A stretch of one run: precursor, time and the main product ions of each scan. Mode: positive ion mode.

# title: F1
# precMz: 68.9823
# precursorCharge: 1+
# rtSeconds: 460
<42.0339, 100>
<54.9382, 66>
END

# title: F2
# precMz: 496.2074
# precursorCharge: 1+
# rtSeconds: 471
<166.0862, 71>
<243.1106, 34>
<260.0862, 37>
<261.0879, 27>
<285.1233, 41>
<301.1205, 30>
<303.1315, 100>
<347.1239, 77>
<349.1369, 42>
<468.2186, 25>
END

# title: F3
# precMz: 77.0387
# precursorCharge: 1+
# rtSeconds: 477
<46.9876, 100>
<50.0152, 14>
<51.0113, 13>
<59.0055, 9>
<75.0222, 24>
END

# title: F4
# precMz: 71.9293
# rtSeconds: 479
<42.0341, 68>
<44.0505, 83>
<45.0341, 24>
<53.0372, 15>
<55.0543, 53>
<55.9323, 11>
<55.9577, 100>
<56.0498, 12>
<57.0580, 40>
<71.9298, 85>
END

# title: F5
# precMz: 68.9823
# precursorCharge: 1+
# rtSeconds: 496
<41.0212, 49>
<41.0382, 53>
<42.0338, 100>
<52.9404, 32>
END

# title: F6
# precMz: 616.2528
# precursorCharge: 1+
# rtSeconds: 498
<102.0520, 25>
<283.1051, 22>
<286.1815, 18>
<299.1349, 39>
<313.1139, 16>
<499.2237, 16>
<509.5782, 19>
<523.2007, 21>
<599.2513, 100>
<616.2529, 55>
END

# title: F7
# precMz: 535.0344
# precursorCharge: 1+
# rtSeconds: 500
<121.0486, 43>
<190.0808, 49>
<213.1055, 60>
<223.0621, 52>
<281.0523, 58>
<348.9703, 51>
<359.1661, 71>
<504.7859, 72>
<519.1354, 46>
<535.0354, 100>
END

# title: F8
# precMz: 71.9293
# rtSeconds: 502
<42.0335, 30>
<44.0222, 51>
<44.0490, 61>
<55.0555, 100>
<55.5685, 11>
<55.9340, 33>
<55.9582, 46>
<56.0493, 66>
<57.0571, 27>
<71.9287, 38>
END

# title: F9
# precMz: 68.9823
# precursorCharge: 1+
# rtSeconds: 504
<41.0390, 100>
<42.0336, 87>
<65.9641, 21>
END

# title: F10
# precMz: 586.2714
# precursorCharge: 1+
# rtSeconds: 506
<286.1214, 10>
<287.1365, 34>
<299.1344, 34>
<300.1425, 31>
<392.1839, 20>
<491.3111, 10>
<513.1978, 29>
<533.1966, 12>
<569.2457, 36>
<586.2714, 100>
END

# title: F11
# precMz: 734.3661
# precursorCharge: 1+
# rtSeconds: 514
<176.1049, 20>
<358.2237, 9>
<432.7411, 12>
<539.0137, 9>
<619.3004, 19>
<646.9996, 9>
<687.8397, 12>
<688.0883, 10>
<711.8267, 26>
<734.3612, 100>
END

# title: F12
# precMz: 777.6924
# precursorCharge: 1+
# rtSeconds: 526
<57.0703, 36>
<167.0820, 41>
<276.0648, 28>
<428.9278, 23>
<549.0953, 23>
<622.8096, 25>
<633.7681, 23>
<731.6777, 100>
<737.3569, 40>
<777.7003, 90>
END

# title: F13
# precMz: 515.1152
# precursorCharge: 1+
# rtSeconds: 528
<166.0600, 68>
<240.8764, 66>
<249.1511, 45>
<265.1426, 59>
<285.9211, 67>
<353.0103, 100>
<363.1771, 84>
<424.9380, 44>
<441.9042, 89>
<450.8173, 46>
END

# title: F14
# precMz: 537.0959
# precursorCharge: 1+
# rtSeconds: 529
<73.0470, 100>
<147.0634, 45>
<169.0855, 61>
<237.0714, 48>
<281.0456, 43>
<282.0420, 47>
<367.2022, 40>
<385.2597, 45>
<458.3027, 79>
<537.0976, 41>
END

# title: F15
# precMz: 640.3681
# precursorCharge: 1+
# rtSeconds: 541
<90.9762, 25>
<448.2544, 27>
<448.3054, 100>
<464.3413, 39>
<512.7504, 24>
<529.2841, 27>
<581.2437, 35>
<590.7276, 32>
<592.2218, 26>
<640.3653, 79>
END

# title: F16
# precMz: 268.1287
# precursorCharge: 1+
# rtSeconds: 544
<61.0391, 21>
<73.0389, 10>
<177.8643, 14>
<192.0609, 18>
<196.0957, 10>
<208.0957, 100>
<209.1015, 18>
<209.8725, 12>
<231.9132, 13>
<238.9051, 17>
END

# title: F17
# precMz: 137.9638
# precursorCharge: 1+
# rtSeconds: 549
<79.0495, 14>
<81.9376, 100>
<96.0442, 50>
<97.0060, 44>
<110.0537, 11>
<121.0470, 87>
<121.0861, 5>
END

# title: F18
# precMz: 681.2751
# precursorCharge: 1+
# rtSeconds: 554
<220.0993, 41>
<296.9779, 38>
<324.1363, 65>
<347.1192, 62>
<352.9837, 85>
<362.8696, 36>
<429.1620, 100>
<498.8856, 38>
<594.0852, 53>
<621.2231, 59>
END

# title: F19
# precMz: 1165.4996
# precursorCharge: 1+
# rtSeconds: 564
<583.2492, 100>
<1039.7133, 9>
<1061.5656, 8>
<1073.5323, 6>
<1108.7001, 13>
<1120.5336, 15>
<1127.3123, 16>
<1152.2726, 20>
<1154.1537, 23>
<1165.4922, 21>
END

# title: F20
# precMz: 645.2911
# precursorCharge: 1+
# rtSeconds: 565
<159.1005, 58>
<299.1370, 65>
<347.0954, 57>
<470.2681, 52>
<567.2241, 60>
<581.2374, 93>
<599.2534, 85>
<613.2256, 100>
<614.2398, 55>
<627.2390, 63>
END

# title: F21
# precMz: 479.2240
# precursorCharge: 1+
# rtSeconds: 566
<122.0236, 31>
<131.0777, 25>
<148.0716, 25>
<149.0964, 17>
<285.1778, 22>
<299.1371, 22>
<303.1931, 100>
<304.1901, 19>
<420.2352, 17>
<479.2216, 21>
END

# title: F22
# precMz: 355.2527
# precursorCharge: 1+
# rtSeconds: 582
<81.0695, 18>
<107.0838, 17>
<166.1319, 13>
<173.1288, 13>
<185.1337, 16>
<197.0741, 12>
<218.1560, 12>
<225.1622, 12>
<227.1746, 13>
<355.2528, 100>
END

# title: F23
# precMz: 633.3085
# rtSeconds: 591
<192.0941, 20>
<205.1225, 26>
<281.2467, 67>
<386.3075, 41>
<439.3904, 42>
<457.2766, 100>
<565.0178, 21>
<569.9473, 24>
<602.2066, 24>
<633.3008, 33>
END

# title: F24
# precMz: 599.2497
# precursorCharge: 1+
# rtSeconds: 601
<268.1478, 21>
<285.1225, 19>
<287.1360, 25>
<299.1387, 34>
<314.1198, 27>
<315.1301, 37>
<327.1361, 25>
<498.2219, 25>
<581.2408, 31>
<599.2537, 100>
END

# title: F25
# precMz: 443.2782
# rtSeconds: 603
<43.0183, 78>
<111.1187, 57>
<127.0374, 43>
<181.1591, 100>
<240.9392, 41>
<250.1882, 59>
<279.8160, 46>
<319.7211, 61>
<367.8680, 37>
<369.7977, 35>
END

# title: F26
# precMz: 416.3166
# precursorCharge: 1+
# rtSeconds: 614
<76.0424, 100>
<81.0732, 15>
<85.0667, 21>
<109.1039, 14>
<147.1190, 15>
<158.0864, 15>
<201.1662, 14>
<323.2737, 43>
<341.2848, 25>
<416.3108, 44>
END

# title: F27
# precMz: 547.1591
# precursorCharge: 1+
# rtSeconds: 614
<274.0842, 7>
<483.2250, 3>
<488.2687, 2>
<501.1570, 3>
<506.2400, 2>
<515.2783, 2>
<529.1503, 20>
<529.2310, 2>
<530.1541, 3>
<547.1627, 100>
END

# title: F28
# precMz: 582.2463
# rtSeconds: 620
<73.0646, 3>
<104.1065, 25>
<132.1004, 3>
<251.1157, 3>
<285.1192, 2>
<297.1220, 10>
<399.2482, 4>
<523.2375, 21>
<566.2274, 3>
<582.2460, 100>
END

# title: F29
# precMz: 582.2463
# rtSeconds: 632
<104.1078, 5>
<296.1120, 6>
<297.1228, 53>
<299.1328, 5>
<343.1272, 4>
<414.1783, 5>
<523.2333, 13>
<524.2407, 4>
<538.2566, 5>
<582.2451, 100>
END

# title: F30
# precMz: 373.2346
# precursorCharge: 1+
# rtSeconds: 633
<69.0689, 13>
<81.0694, 21>
<184.0288, 14>
<189.0930, 10>
<221.0809, 10>
<225.1668, 17>
<285.1402, 11>
<355.1417, 12>
<355.2258, 12>
<373.2316, 100>
END

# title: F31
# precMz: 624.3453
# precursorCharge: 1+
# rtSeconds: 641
<255.2101, 88>
<256.2131, 100>
<273.2221, 83>
<274.2247, 65>
<412.2959, 20>
<430.3058, 38>
<448.3115, 66>
<449.2542, 34>
<449.3100, 22>
<450.2567, 97>
END

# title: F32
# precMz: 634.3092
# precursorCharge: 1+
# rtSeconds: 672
<86.0954, 5>
<104.1068, 52>
<384.9904, 5>
<485.2001, 5>
<507.2453, 21>
<566.3206, 100>
<567.3295, 18>
END

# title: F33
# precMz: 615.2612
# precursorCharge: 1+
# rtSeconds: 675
<104.1056, 10>
<278.9953, 27>
<293.0112, 11>
<307.0256, 90>
<353.0302, 22>
<354.0362, 12>
<513.2321, 33>
<559.2344, 29>
<569.2473, 18>
<615.2601, 100>
END

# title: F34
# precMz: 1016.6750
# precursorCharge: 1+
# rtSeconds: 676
<104.1067, 8>
<184.0737, 10>
<496.3376, 8>
<497.3378, 4>
<518.3201, 16>
<519.3239, 3>
<520.3340, 5>
<521.3361, 8>
<542.3233, 4>
<1016.6707, 100>
END

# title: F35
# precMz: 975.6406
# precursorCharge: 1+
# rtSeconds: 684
<496.3383, 100>
<497.3386, 10>
<518.3202, 13>
END

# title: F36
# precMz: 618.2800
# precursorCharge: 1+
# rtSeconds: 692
<104.1066, 38>
<126.0869, 10>
<279.9970, 17>
<307.0260, 32>
<308.0301, 24>
<353.0310, 17>
<354.0350, 22>
<516.2480, 16>
<562.2496, 15>
<618.2789, 100>
END

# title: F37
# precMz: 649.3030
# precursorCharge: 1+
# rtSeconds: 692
<184.0711, 6>
<277.0144, 5>
<278.9974, 5>
<307.0256, 21>
<353.0316, 27>
<515.2384, 9>
<561.2524, 9>
<571.2727, 7>
<617.2760, 100>
<618.2790, 18>
END

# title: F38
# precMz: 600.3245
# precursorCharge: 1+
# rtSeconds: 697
<104.1069, 34>
<451.2180, 4>
<473.2635, 29>
<532.3351, 100>
<533.3395, 12>
END

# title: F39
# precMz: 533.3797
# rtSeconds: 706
<104.1040, 26>
<187.1395, 10>
<229.1897, 12>
<241.1561, 12>
<253.1410, 52>
<255.1552, 19>
<441.3335, 11>
<490.2779, 11>
<501.1799, 12>
<533.3784, 100>
END

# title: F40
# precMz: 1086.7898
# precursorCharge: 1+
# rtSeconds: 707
<104.1065, 15>
<546.3509, 100>
<547.3557, 27>
<548.3562, 9>
END

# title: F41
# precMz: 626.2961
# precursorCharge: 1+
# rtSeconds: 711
<95.0488, 12>
<283.2602, 25>
<521.2079, 12>
<524.2584, 22>
<558.3746, 11>
<562.4055, 100>
<563.4069, 12>
<580.2914, 62>
<581.2982, 22>
<585.4001, 13>
END

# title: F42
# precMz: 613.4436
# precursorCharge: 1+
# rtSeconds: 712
<104.1064, 8>
<279.2311, 3>
<297.2416, 3>
<335.2233, 3>
<487.2781, 5>
<546.3521, 38>
<569.4435, 2>
<595.2741, 2>
<595.4225, 2>
<613.4425, 100>
END

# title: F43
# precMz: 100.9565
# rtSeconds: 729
<45.0457, 11>
<51.9530, 9>
<55.0664, 12>
<55.9462, 19>
<58.0416, 8>
<68.9562, 14>
<72.9509, 100>
END

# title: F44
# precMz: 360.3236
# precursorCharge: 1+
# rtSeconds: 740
<79.0554, 70>
<235.0613, 54>
<268.2945, 51>
<297.1271, 54>
<301.1131, 56>
<316.0636, 73>
<316.1483, 57>
<329.1489, 100>
<357.1885, 48>
<360.3210, 52>
END

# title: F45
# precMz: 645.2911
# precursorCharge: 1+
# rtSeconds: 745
<104.1071, 23>
<250.1721, 35>
<295.1062, 26>
<316.1286, 31>
<494.2227, 70>
<515.2452, 27>
<581.2365, 100>
<582.2378, 26>
<613.2685, 37>
<645.2933, 52>
END

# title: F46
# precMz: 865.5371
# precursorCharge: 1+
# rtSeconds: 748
<738.4718, 9>
<797.5484, 100>
<798.5485, 10>
<865.5403, 18>
END

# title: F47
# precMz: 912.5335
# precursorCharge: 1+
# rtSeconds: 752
<785.4717, 12>
<844.5418, 100>
<845.5461, 16>
<912.5331, 19>
END

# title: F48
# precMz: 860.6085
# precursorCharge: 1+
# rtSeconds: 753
<262.2492, 9>
<441.2961, 100>
<442.3001, 100>
<443.3106, 7>
<500.4773, 7>
<518.4907, 44>
<519.4925, 10>
<842.5947, 21>
<843.6014, 6>
END

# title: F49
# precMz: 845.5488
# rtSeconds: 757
<45.0458, 2>
<86.0973, 4>
<87.0981, 2>
<144.0862, 2>
<184.0735, 2>
<662.4826, 5>
<663.4985, 4>
<786.4697, 15>
<787.4824, 21>
<845.5481, 100>
END

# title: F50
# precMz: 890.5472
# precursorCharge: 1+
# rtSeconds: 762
<367.3335, 6>
<618.7975, 6>
<630.5526, 6>
<763.4884, 6>
<821.5486, 4>
<822.5594, 100>
<823.5632, 10>
<844.9638, 8>
<872.5563, 4>
<890.5528, 33>
END

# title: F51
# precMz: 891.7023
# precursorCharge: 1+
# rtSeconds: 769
<90.9756, 2>
<637.4787, 2>
<765.4974, 2>
<823.5631, 2>
<824.5714, 37>
<846.6089, 2>
<891.7009, 100>
END

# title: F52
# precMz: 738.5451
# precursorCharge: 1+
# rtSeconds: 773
<81.0678, 4>
<439.3727, 16>
<465.3940, 9>
<467.4129, 7>
<493.4247, 19>
<521.4557, 32>
<549.4900, 9>
<597.4719, 4>
<705.9141, 5>
<738.5481, 100>
END

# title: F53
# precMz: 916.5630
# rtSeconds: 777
<469.3649, 100>
<470.3674, 82>
<848.5746, 33>
<849.5776, 7>
<916.5607, 6>
END

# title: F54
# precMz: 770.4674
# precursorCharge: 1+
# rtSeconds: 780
<111.0781, 10>
<120.9658, 14>
<226.9473, 21>
<587.4670, 9>
<627.3483, 13>
<700.4838, 12>
<702.4969, 37>
<703.4877, 14>
<724.5383, 22>
<770.4636, 100>
END

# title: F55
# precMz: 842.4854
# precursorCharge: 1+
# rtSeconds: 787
<146.9838, 11>
<184.0732, 27>
<702.2678, 10>
<728.8271, 10>
<743.6010, 9>
<782.5705, 16>
<796.4780, 100>
<797.4135, 8>
<797.4845, 31>
<824.5599, 8>
END

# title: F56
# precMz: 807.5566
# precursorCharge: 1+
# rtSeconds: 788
<59.0731, 22>
<184.0734, 100>
<185.0761, 13>
<222.0877, 5>
<538.3461, 9>
<622.4365, 8>
<661.4615, 9>
<662.4717, 37>
<663.4689, 7>
<807.5625, 22>
END

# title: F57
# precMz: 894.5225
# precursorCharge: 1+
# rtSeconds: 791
<325.0005, 25>
<643.4745, 5>
<711.5269, 5>
<712.5337, 5>
<767.4607, 8>
<826.5351, 100>
<827.5408, 19>
<894.5241, 27>
END

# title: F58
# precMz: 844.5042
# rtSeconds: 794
<593.4550, 6>
<717.4412, 7>
<776.5182, 100>
<777.5212, 18>
<844.5024, 18>
END

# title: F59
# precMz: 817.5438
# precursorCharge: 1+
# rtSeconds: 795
<86.0958, 10>
<184.0732, 13>
<206.0194, 7>
<566.4864, 10>
<690.4745, 11>
<749.5569, 100>
<750.5647, 17>
<752.5201, 7>
<753.5231, 8>
<817.5490, 13>
END

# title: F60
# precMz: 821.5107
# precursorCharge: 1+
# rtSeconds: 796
<694.4487, 5>
<753.5223, 100>
<754.5262, 11>
<821.5125, 23>
END

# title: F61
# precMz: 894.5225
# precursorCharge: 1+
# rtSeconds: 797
<86.0954, 7>
<184.0730, 13>
<643.4650, 4>
<752.5164, 4>
<767.4611, 8>
<826.5329, 100>
<827.5408, 17>
<894.5206, 29>
END

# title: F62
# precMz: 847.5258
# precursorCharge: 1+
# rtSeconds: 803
<146.9818, 6>
<184.0723, 6>
<720.4623, 5>
<778.5326, 6>
<779.5363, 100>
<780.5400, 14>
<801.5024, 5>
<847.5250, 20>
END

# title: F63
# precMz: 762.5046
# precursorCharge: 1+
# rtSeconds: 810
<120.9641, 11>
<164.0055, 14>
<184.0699, 3>
<500.3053, 6>
<502.3319, 8>
<600.4913, 3>
<621.4839, 16>
<719.4556, 12>
<744.5529, 4>
<762.5099, 100>
END

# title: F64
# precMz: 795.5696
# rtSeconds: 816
<184.0727, 82>
<185.0770, 16>
<728.5172, 6>
<795.5704, 100>
END

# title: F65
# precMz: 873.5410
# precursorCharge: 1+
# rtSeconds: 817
<234.9952, 5>
<325.0004, 83>
<326.0021, 5>
<476.3069, 7>
<478.3311, 4>
<571.7612, 6>
<804.5499, 7>
<805.5527, 100>
<806.5552, 13>
END

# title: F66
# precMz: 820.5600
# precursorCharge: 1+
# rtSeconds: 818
<184.0733, 20>
<500.3041, 10>
<535.3179, 9>
<692.5078, 12>
<698.9390, 13>
<751.5742, 18>
<752.5751, 100>
<753.4866, 9>
<753.5690, 17>
<754.4136, 10>
END

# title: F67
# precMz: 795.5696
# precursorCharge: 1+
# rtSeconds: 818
<184.0722, 100>
<185.0786, 19>
<367.1679, 6>
<476.3033, 9>
<478.3290, 10>
<549.2881, 14>
<550.3226, 9>
<668.4019, 6>
<727.5645, 9>
<795.5672, 96>
END

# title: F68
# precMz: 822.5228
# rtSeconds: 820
<71.0730, 5>
<184.0747, 19>
<478.3303, 18>
<526.3287, 11>
<550.3296, 9>
<754.5319, 100>
<755.5394, 15>
<816.4978, 5>
<816.5441, 6>
<822.5253, 42>
END

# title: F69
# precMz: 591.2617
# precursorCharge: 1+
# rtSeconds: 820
<278.9936, 20>
<279.9968, 18>
<307.0282, 100>
<308.0262, 14>
<353.0333, 66>
<368.2842, 13>
<489.2308, 60>
<535.2336, 15>
<545.2571, 16>
<591.2614, 96>
END

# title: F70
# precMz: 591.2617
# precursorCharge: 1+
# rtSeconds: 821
<247.9497, 9>
<277.0157, 23>
<307.0247, 89>
<353.0287, 51>
<455.2689, 12>
<489.2288, 44>
<490.2367, 13>
<535.2349, 19>
<545.2538, 9>
<591.2587, 100>
END

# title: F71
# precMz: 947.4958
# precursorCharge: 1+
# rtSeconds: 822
<278.9906, 27>
<325.0020, 100>
<550.3182, 11>
<550.6022, 10>
<551.3379, 13>
<668.3262, 23>
<804.5547, 10>
<873.5375, 16>
<901.5164, 10>
<947.4965, 43>
END

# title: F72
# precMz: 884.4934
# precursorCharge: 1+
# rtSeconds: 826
<125.0023, 14>
<242.0092, 27>
<437.2261, 17>
<529.3285, 16>
<530.3416, 14>
<582.2328, 8>
<591.2641, 74>
<675.0790, 19>
<782.5400, 12>
<884.4876, 100>
END

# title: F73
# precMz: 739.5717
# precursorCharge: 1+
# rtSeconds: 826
<184.0727, 79>
<311.1801, 22>
<556.5023, 6>
<680.5089, 59>
<680.7849, 4>
<690.4744, 14>
<739.5695, 100>
END

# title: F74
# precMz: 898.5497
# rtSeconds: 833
<325.0001, 14>
<647.4997, 5>
<771.4932, 8>
<830.5655, 100>
<831.5668, 18>
<898.5499, 24>
END

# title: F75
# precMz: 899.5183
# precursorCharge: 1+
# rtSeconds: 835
<325.0002, 52>
<502.3291, 4>
<648.4997, 7>
<806.5593, 7>
<831.5696, 100>
<832.5699, 11>
END

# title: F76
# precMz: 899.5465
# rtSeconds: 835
<86.0976, 5>
<281.0116, 5>
<324.9987, 95>
<502.3298, 10>
<722.4093, 6>
<772.4947, 4>
<806.5601, 9>
<831.5698, 100>
<832.5725, 12>
<899.5529, 30>
END

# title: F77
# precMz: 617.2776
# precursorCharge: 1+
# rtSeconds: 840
<107.0818, 11>
<233.9956, 12>
<295.2216, 8>
<307.0264, 26>
<353.0316, 24>
<354.0286, 8>
<515.2391, 12>
<516.2486, 10>
<561.2505, 12>
<617.2783, 100>
END

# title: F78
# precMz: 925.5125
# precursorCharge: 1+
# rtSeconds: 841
<325.0002, 100>
<326.0012, 6>
<591.2507, 4>
<806.5701, 7>
<807.5624, 5>
<925.5107, 47>
END

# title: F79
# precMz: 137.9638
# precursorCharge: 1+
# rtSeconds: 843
<52.9481, 100>
<79.9891, 75>
<80.0230, 5>
<96.8953, 44>
END

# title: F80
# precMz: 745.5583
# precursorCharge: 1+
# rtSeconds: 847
<184.0727, 67>
<185.0755, 15>
<186.0756, 15>
<603.5333, 9>
<604.5379, 100>
<605.5400, 9>
END

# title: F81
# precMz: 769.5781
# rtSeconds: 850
<184.0731, 100>
<185.0762, 14>
<628.5361, 11>
END

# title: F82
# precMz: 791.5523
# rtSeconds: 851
<86.0973, 14>
<184.0725, 100>
<608.5048, 5>
<731.4953, 7>
<732.4996, 58>
<733.5000, 4>
END

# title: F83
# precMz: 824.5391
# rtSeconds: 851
<697.4814, 4>
<756.5504, 100>
<757.5540, 18>
<824.5389, 26>
END

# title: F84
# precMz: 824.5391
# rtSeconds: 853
<184.0734, 7>
<697.4752, 6>
<756.5488, 100>
<757.5501, 18>
<824.5381, 28>
END

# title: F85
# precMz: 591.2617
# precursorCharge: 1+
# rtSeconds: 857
<86.0959, 10>
<307.0270, 72>
<322.0161, 17>
<353.0304, 34>
<430.1526, 10>
<489.2342, 24>
<491.2474, 11>
<535.2345, 16>
<545.2487, 40>
<591.2604, 100>
END

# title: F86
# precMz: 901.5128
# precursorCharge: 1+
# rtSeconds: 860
<324.9999, 100>
<326.0006, 6>
<504.3403, 16>
<833.5923, 6>
<901.5108, 32>
END

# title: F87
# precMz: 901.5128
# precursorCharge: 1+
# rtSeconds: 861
<324.9998, 100>
<326.0005, 6>
<504.3445, 6>
<833.5773, 12>
<834.5875, 4>
<901.5096, 36>
END

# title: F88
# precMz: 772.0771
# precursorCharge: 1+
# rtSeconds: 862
<86.0957, 5>
<184.0724, 100>
<185.0760, 5>
<599.5018, 4>
<723.4861, 7>
<760.5798, 44>
<761.5847, 21>
<762.5862, 4>
END

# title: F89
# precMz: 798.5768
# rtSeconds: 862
<184.0723, 100>
<657.5180, 4>
<755.4935, 15>
<782.5594, 9>
END

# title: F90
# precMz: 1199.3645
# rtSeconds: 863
<780.5486, 8>
<782.5635, 100>
<783.5715, 22>
<804.5527, 5>
<805.6197, 5>
<832.5771, 17>
<856.5836, 47>
<857.5853, 18>
<889.3900, 5>
<1063.7313, 5>
END

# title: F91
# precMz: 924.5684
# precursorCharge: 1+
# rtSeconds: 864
<86.0972, 6>
<673.5191, 6>
<797.5049, 8>
<856.5808, 100>
<857.5839, 19>
<924.5674, 32>
END

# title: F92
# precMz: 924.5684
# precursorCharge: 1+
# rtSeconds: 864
<86.0971, 6>
<673.5145, 5>
<797.5107, 11>
<856.5826, 100>
<857.5858, 15>
<924.5651, 36>
END

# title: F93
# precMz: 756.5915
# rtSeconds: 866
<184.0426, 5>
<184.0725, 100>
<494.3577, 6>
<697.4887, 8>
<697.5308, 15>
<756.5942, 82>
END

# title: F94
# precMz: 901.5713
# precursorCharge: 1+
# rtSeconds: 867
<774.5148, 7>
<833.5859, 100>
<834.5822, 10>
<901.5696, 22>
END

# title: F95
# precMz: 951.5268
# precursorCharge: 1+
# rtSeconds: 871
<146.9800, 7>
<325.0027, 100>
<671.9261, 5>
<679.8154, 13>
<791.6222, 11>
<809.5808, 8>
<811.5908, 5>
<878.5914, 11>
<905.5132, 10>
<951.5204, 38>
END

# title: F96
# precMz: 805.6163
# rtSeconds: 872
<184.0740, 100>
<502.3238, 91>
<506.3628, 78>
<507.3673, 45>
<521.3056, 31>
<603.5429, 41>
<604.5368, 52>
<663.4280, 47>
<713.1046, 29>
<746.5457, 84>
END

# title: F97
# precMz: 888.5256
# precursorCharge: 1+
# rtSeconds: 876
<285.9988, 11>
<502.3280, 4>
<506.3587, 5>
<550.2759, 3>
<558.2509, 4>
<562.2767, 4>
<808.5832, 4>
<842.5212, 4>
<844.5416, 3>
<888.5240, 100>
END

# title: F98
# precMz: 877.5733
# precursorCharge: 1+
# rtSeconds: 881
<750.5124, 6>
<809.5842, 100>
<810.5864, 10>
<877.5684, 32>
END

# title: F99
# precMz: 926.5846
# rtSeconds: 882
<86.0950, 5>
<324.9997, 41>
<799.5239, 5>
<858.5950, 100>
<859.5963, 24>
<926.5808, 51>
END

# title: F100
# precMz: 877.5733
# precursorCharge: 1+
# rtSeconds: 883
<750.5138, 6>
<809.5845, 100>
<810.5880, 11>
<877.5725, 33>
END

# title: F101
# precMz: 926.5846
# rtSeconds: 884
<278.9924, 7>
<324.9996, 98>
<502.3241, 11>
<675.5275, 6>
<799.4826, 7>
<799.5208, 11>
<858.5972, 100>
<859.5933, 19>
<910.0064, 6>
<926.5803, 61>
END

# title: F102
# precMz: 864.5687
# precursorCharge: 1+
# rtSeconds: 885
<737.5103, 5>
<796.5814, 100>
<797.5797, 12>
<864.5670, 38>
END

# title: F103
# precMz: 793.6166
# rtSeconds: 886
<86.0962, 4>
<184.0735, 54>
<610.5464, 7>
<734.5455, 20>
<735.5465, 5>
<780.5444, 2>
<793.6165, 100>
END

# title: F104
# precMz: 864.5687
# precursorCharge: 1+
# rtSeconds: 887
<146.9807, 5>
<737.5096, 7>
<796.5803, 100>
<797.5868, 18>
<864.5692, 41>
END

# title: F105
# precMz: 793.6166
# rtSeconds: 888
<184.0725, 100>
<734.5438, 9>
<793.6122, 49>
END

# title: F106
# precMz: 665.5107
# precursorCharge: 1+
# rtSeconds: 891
<64.9778, 2>
<165.0911, 7>
<233.1726, 6>
<236.9279, 10>
<270.2771, 14>
<395.1895, 2>
<462.8277, 11>
<497.2664, 5>
<633.9734, 8>
<665.5099, 100>
END

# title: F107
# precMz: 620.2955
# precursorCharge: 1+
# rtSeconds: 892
<278.9943, 20>
<279.9949, 13>
<307.0248, 37>
<308.0257, 41>
<353.0300, 21>
<354.0335, 25>
<518.2661, 20>
<564.2634, 18>
<574.2885, 14>
<620.2938, 100>
END

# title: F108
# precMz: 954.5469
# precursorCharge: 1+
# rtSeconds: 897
<281.0059, 6>
<324.9992, 100>
<326.0004, 40>
<529.3479, 13>
<834.5920, 7>
<835.5848, 7>
<840.0508, 4>
<915.5234, 5>
<923.5353, 5>
<954.5394, 81>
END

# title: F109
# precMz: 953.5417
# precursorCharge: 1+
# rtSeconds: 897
<278.9967, 6>
<281.0107, 10>
<325.0005, 100>
<325.9981, 6>
<528.3488, 7>
<834.6001, 5>
<953.5393, 58>
END

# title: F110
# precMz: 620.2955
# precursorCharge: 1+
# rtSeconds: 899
<278.0176, 11>
<307.0252, 30>
<308.0238, 37>
<323.0165, 13>
<353.0321, 12>
<354.0352, 11>
<386.8367, 11>
<518.2633, 28>
<519.2656, 9>
<620.2914, 100>
END

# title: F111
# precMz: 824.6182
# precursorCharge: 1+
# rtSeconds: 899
<86.0957, 4>
<184.0720, 85>
<824.6227, 100>
END

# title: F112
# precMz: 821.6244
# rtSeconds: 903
<184.0727, 100>
<763.5183, 6>
<781.6177, 9>
<808.5807, 7>
<821.6191, 67>
END

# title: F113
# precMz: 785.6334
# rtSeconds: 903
<184.0726, 100>
END

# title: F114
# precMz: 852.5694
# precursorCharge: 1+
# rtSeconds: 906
<146.9789, 6>
<725.5040, 5>
<784.5822, 100>
<785.5825, 30>
<852.5671, 47>
END

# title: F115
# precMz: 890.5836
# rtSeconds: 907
<174.1354, 13>
<600.5059, 8>
<763.5287, 8>
<807.6337, 10>
<808.6416, 8>
<817.6072, 8>
<822.5975, 100>
<823.5990, 15>
<855.7335, 10>
<890.5817, 33>
END

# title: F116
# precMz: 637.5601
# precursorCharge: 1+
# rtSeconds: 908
<337.2733, 26>
<338.2762, 30>
<339.2891, 28>
<340.2921, 32>
<602.5214, 100>
<603.5254, 10>
<605.3101, 5>
<620.5284, 7>
END

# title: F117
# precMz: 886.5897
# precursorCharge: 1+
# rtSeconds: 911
<86.0948, 7>
<759.5255, 7>
<807.6232, 5>
<810.5919, 9>
<811.5977, 5>
<812.5853, 6>
<818.6003, 100>
<819.6036, 17>
<841.5751, 6>
<886.5829, 31>
END

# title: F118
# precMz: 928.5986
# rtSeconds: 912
<104.1057, 4>
<323.0097, 5>
<325.0007, 49>
<504.3443, 5>
<860.6133, 100>
<861.6166, 24>
<882.5703, 7>
<928.5967, 41>
END

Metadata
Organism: Homo sapiens
Acquired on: 6545 Q-TOF LC/MS
Dose: 5 uL injection
Method: reversed-phase LC
Project: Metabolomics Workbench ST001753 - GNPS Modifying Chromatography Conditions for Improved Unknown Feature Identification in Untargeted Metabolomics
